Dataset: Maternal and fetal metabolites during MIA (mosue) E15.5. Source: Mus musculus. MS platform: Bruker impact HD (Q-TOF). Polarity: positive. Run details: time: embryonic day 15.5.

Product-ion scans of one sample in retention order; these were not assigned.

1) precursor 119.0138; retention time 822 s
Major: [77.9973; 96.0064; 96.0135; 97.9500; 98.9457; 99.0083; 100.0747; 102.9617; 107.0140; 108.0149; 108.9998; 109.1262; 110.0057; 112.9800; 113.9631; 115.9407; 116.0463; 117.0137; 119.0171]
Minor: [90.9001; 108.9613; 116.9739]

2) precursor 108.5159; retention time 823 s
Major: [77.9982; 82.9943; 86.0061; 87.0034; 96.0089; 99.9459]
Minor: [77.0001; 89.0084; 89.1014; 90.9876; 92.9339; 96.9981; 97.9521; 98.0133; 99.0123; 104.9956]

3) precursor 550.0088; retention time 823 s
Major: [115.9576; 133.9674; 526.9949; 527.4929; 527.9856]
Minor: [95.0112; 113.9626; 136.0587; 173.9939; 229.9146; 245.9377; 291.9671; 319.9327; 321.9260; 372.3767; 380.8876; 401.2296; 414.7964; 415.7939; 431.9467; 432.9353; 454.9445; 457.1042; 470.9742; 474.3873; 479.1955; 482.8609; 517.9835; 518.5026; 525.2435; 525.9951; 528.9942; 537.5025; 538.5016; 539.0003; 539.3374]

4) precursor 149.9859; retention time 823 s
Major: [108.9592; 113.9611; 126.9695; 127.9742; 131.9710; 140.9498; 141.9452]
Minor: [85.9417; 103.9452; 111.9359; 120.9450; 122.9673; 123.0012; 123.0351; 123.9653; 127.0751; 128.0154; 128.9508; 128.9750; 129.9463; 131.9346; 132.9288; 142.8370; 146.0283; 147.9691; 149.9828]

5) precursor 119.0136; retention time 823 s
Major: [96.0050; 97.9457; 99.0090; 107.0157; 108.0144; 109.0158; 112.9775; 119.0137]
Minor: [76.9149; 76.9289; 85.9448; 90.9027; 94.9427; 95.0102; 98.1291; 111.9651]

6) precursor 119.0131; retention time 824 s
Major: [90.9044; 95.9548; 96.0025; 97.0157; 98.0120; 99.0132; 99.9545; 100.9425; 107.0147; 108.0128; 108.9114; 109.0064; 112.9778; 113.9563; 117.0115; 119.0121]
Minor: [76.9303; 94.9440; 114.9709]

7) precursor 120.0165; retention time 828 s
Major: [99.0103; 108.0139; 109.0122; 111.9697; 112.9801; 113.9624]
Minor: [82.9560; 87.9279; 91.9660; 96.0101; 97.0041; 108.0421; 114.9641; 117.0147]

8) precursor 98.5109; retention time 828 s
Major: [77.9984; 87.0030; 96.0086]
Minor: [82.9968; 83.9409; 86.0067; 86.9810; 88.0023; 90.0081; 90.9473; 94.9979; 97.0055]

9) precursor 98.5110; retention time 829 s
Major: [77.9982; 86.0039; 87.0037; 96.0087]
Minor: [82.9943; 89.9597; 90.9452; 97.0088]

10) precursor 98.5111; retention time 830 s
Major: [77.9973; 82.9957; 87.0030; 96.0078]
Minor: [86.0065; 88.0044; 89.9612; 90.0063; 90.9470; 97.0028]

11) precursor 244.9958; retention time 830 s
Major: [113.9600; 129.0976; 132.9598; 149.9571; 156.9816; 157.9638; 158.9752; 159.9708; 160.9671; 167.9728; 168.9221; 174.9881; 175.9769; 176.8801; 176.9886; 193.9887; 202.9821; 203.0065; 203.9707; 204.9836; 205.9829; 208.8863; 221.9814; 224.9283]
Minor: [100.9339; 109.0280; 128.9881; 134.9730; 150.9680; 152.9774; 174.8746; 176.0176; 178.9788; 183.0297; 211.9988; 212.9300]

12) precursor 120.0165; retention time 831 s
Major: [99.0105; 108.0143; 111.9674; 112.9801; 113.9642; 117.0168]
Minor: [89.9640; 92.8929; 97.9500; 99.9970; 113.9280; 114.9776; 115.9547; 116.9412; 117.0374; 117.8874; 118.0172; 118.0617; 118.1297]

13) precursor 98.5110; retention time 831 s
Major: [77.9976; 87.0031; 96.0085]
Minor: [82.9953; 86.0042; 87.0671; 88.0024; 90.9454; 91.0237; 95.0115; 96.9819; 97.0079]

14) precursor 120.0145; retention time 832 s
Major: [99.0051; 108.0134; 112.9783; 113.9620]
Minor: [81.9361; 89.9645; 96.0068; 96.9414; 98.0125; 100.0247; 100.9541; 109.0109; 111.9669; 117.0170; 118.0109]

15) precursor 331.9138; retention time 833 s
Major: [158.9775; 172.8587; 180.8820; 182.8813; 186.8765; 190.8752; 201.8622; 202.8876; 204.8899; 209.0889; 214.8833; 214.9153; 216.8748; 218.8748; 222.9052; 228.9038; 236.8797; 240.9098; 243.8920; 245.8879; 247.8671; 252.9031; 257.9485; 263.9033; 266.9244; 268.9492; 275.8991; 279.9257; 281.9096; 287.9155; 290.8962; 306.8976; 307.9082; 308.9109; 309.9039; 327.3911]

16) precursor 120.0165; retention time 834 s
Major: [99.0106; 108.0141; 111.9679; 112.9786; 113.9625; 114.9791]
Minor: [88.0016; 98.9957; 113.9464; 114.0877; 117.0134]

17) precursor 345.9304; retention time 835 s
Major: [84.9585; 174.9659; 188.8717; 189.9539; 190.8753; 204.8875; 205.0025; 214.8718; 216.8814; 221.8996; 223.9043; 226.8330; 232.8788; 236.8767; 237.9806; 240.9005; 242.8973; 245.8937; 250.8987; 251.7950; 257.9355; 263.9001; 280.9883; 281.9096; 298.9021; 303.8637; 304.8986; 309.7361; 311.8827; 314.8155; 319.8793; 322.8775; 322.9120; 323.9217; 333.4100; 335.9562]

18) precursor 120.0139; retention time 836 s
Major: [96.0120; 97.9538; 99.0078; 108.0149; 111.9701; 112.9772; 118.0194]
Minor: [75.9470; 86.9500; 87.0036; 90.9005; 90.9466; 109.9217; 110.0148; 113.9391; 114.9676]

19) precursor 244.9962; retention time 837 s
Major: [98.9753; 112.9538; 115.9790; 118.9690; 132.9840; 140.9839; 149.9605; 155.9714; 155.9896; 156.9776; 157.9635; 158.9736; 163.9845; 172.0957; 172.9754; 175.9755; 176.9854; 177.0284; 179.8711; 185.9723; 187.9883; 193.9872; 194.0319; 200.9880; 202.9766; 203.9661; 204.9778; 205.1211; 205.8056; 217.9469; 221.9812; 222.8957; 222.9373; 222.9915; 228.9905; 232.9571]

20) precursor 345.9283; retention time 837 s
Major: [136.0607; 137.0601; 158.0083; 180.8881; 186.8770; 200.9197; 204.8878; 215.8841; 217.9531; 228.8921; 232.8773; 238.9096; 240.9000; 245.8907; 245.9612; 250.8921; 251.9072; 255.9007; 255.9570; 262.8803; 263.9050; 268.9001; 276.8906; 277.9624; 281.9195; 282.8587; 298.9005; 300.8717; 305.9063; 309.9160; 310.9126; 317.8916; 320.9144; 322.9135; 323.9272; 340.9374]

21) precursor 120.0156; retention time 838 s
Major: [97.9493; 99.0070; 108.0141; 109.0097; 113.9628]
Minor: [86.9889; 87.0019; 101.0085; 107.9129; 107.9684; 108.0355; 108.0579; 111.9683; 113.9404; 116.9670]

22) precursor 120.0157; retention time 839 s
Major: [88.0040; 97.0146; 99.0097; 108.0150; 109.0115; 110.0296; 111.9669]
Minor: [78.9950; 80.9398; 96.9418; 97.9528; 112.9685; 113.9593]

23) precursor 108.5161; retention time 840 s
Major: [77.0001; 77.9975; 82.9955; 86.0060; 87.0029; 96.0069]
Minor: [87.1115; 89.0100; 94.0121; 95.0097; 96.9987; 97.9516; 98.0121; 99.0115; 99.9464; 100.9437]

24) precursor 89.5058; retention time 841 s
Major: [77.9979; 87.0031]
Minor: [82.9953; 86.0055]

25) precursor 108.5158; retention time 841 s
Major: [77.9987; 82.9962; 86.0068; 87.0037; 96.0077]
Minor: [76.9988; 81.9979; 86.9758; 87.0882; 90.9453; 97.9519; 98.0133; 99.0125; 99.9462; 105.0177]

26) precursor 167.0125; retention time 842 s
Major: [84.9589; 89.0585; 102.9678; 108.9590; 118.9768; 120.0787; 125.9589; 125.9833; 126.9736; 138.9608; 143.9951; 144.0333; 145.9701; 147.9602]
Minor: [85.9435; 109.9646; 115.9603; 118.9616; 123.0501; 124.9727; 131.9747; 136.9681; 140.9573; 143.9669; 161.0944; 164.0320]

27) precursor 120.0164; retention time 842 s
Major: [85.0066; 94.0117; 97.0147; 108.0141; 111.9612; 112.9764; 113.9594]
Minor: [78.9834; 82.9931; 84.9321; 89.9606; 99.0068; 108.9448; 108.9616; 109.0215; 114.9753; 115.9843]

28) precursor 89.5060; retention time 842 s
Major: [77.9979; 87.0033]
Minor: [77.0009; 82.9968; 86.0060]

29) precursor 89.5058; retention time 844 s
Major: [77.9978; 86.0053; 87.0033]
Minor: [82.9962]

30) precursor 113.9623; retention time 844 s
Major: [90.9465; 113.9621]
Minor: [91.9464; 99.0067; 99.9554; 99.9947; 100.9421; 101.9409; 104.0154; 108.9566; 111.9648]

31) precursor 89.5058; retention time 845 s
Major: [77.9977; 87.0030]
Minor: [77.0004; 82.9952; 86.0068]

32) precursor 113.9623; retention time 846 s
Major: [90.9467; 100.9424; 113.9624]
Minor: [89.9533; 89.9990; 91.9625; 93.0083; 98.9709; 101.9420; 108.9560; 111.9658]

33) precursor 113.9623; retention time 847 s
Major: [90.9469; 113.9618]
Minor: [87.9985; 89.9632; 91.0071; 95.0302; 100.9416; 101.0067; 102.0087; 102.9398; 104.0151; 108.9322; 108.9585; 110.0191; 112.0179]

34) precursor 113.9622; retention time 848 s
Major: [90.9471; 113.9618]
Minor: [89.9638; 91.9505; 99.0071; 99.0256; 100.9420; 102.0102; 103.1360; 104.0160; 108.9558; 109.0120]

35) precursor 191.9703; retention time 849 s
Major: [90.9464; 129.0684; 132.1048; 132.9599; 142.9519; 144.9760; 146.9732; 147.0809; 147.9973; 150.9690; 164.9847; 167.9697; 168.9424; 168.9790; 173.0109; 173.9577; 173.9850; 174.9720; 177.9530; 191.9712]
Minor: [114.9470; 131.9272; 131.9503; 133.9260; 139.9879; 140.9514; 143.9765; 148.9850; 150.9379; 152.9628; 155.9722; 170.9481; 170.9891; 173.0694; 185.9254; 187.8923]

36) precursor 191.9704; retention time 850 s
Major: [118.9415; 130.0885; 132.9575; 142.9516; 145.9576; 148.9892; 149.0081; 149.9554; 150.9342; 150.9680; 153.9770; 157.9745; 162.9881; 164.9858; 167.9712; 170.9724; 171.0210; 173.9594; 173.9831; 191.9714]
Minor: [97.9872; 128.9327; 132.1014; 133.9619; 133.9769; 142.0367; 146.0205; 146.9742; 148.9371; 155.9724; 158.9359; 162.9660; 167.0212; 179.9898; 185.9842; 187.9990]

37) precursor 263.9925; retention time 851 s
Major: [89.9628; 116.9230; 132.9606; 154.9455; 155.9735; 157.9620; 158.9711; 159.9691; 162.9604; 175.9757; 176.9760; 190.9801; 191.9753; 192.9772; 193.9823; 203.0517; 203.9682; 205.9836; 213.9464; 216.0375; 217.9779; 221.9829; 223.0504; 241.9061]
Minor: [139.0159; 168.9639; 197.8654; 204.9532; 204.9771; 206.9307; 207.0141; 222.9837; 228.9479; 243.8955; 245.9672; 247.9821]

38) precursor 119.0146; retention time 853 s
Major: [96.0090; 99.0080; 109.0196; 113.9534]

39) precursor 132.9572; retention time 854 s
Major: [85.9425; 86.0572; 86.0957; 87.1031; 90.9430; 109.0258; 112.0184; 113.9643; 132.9581]
Minor: [90.9002; 98.9628; 122.9651]

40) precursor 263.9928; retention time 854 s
Major: [129.0705; 133.0070; 137.9653; 147.9821; 157.9615; 158.9964; 167.9696; 174.0028; 174.9887; 175.9743; 177.9741; 178.9630; 183.0239; 193.9694; 199.9254; 203.9686; 204.9774; 212.2259; 218.9576; 220.9052; 221.9819; 222.0166; 222.9896; 235.0075; 235.9930; 242.9936; 243.8778]
Minor: [111.9812; 115.9497; 131.9369; 142.9446; 173.9579; 176.9722; 182.9236; 183.9912; 245.8741]
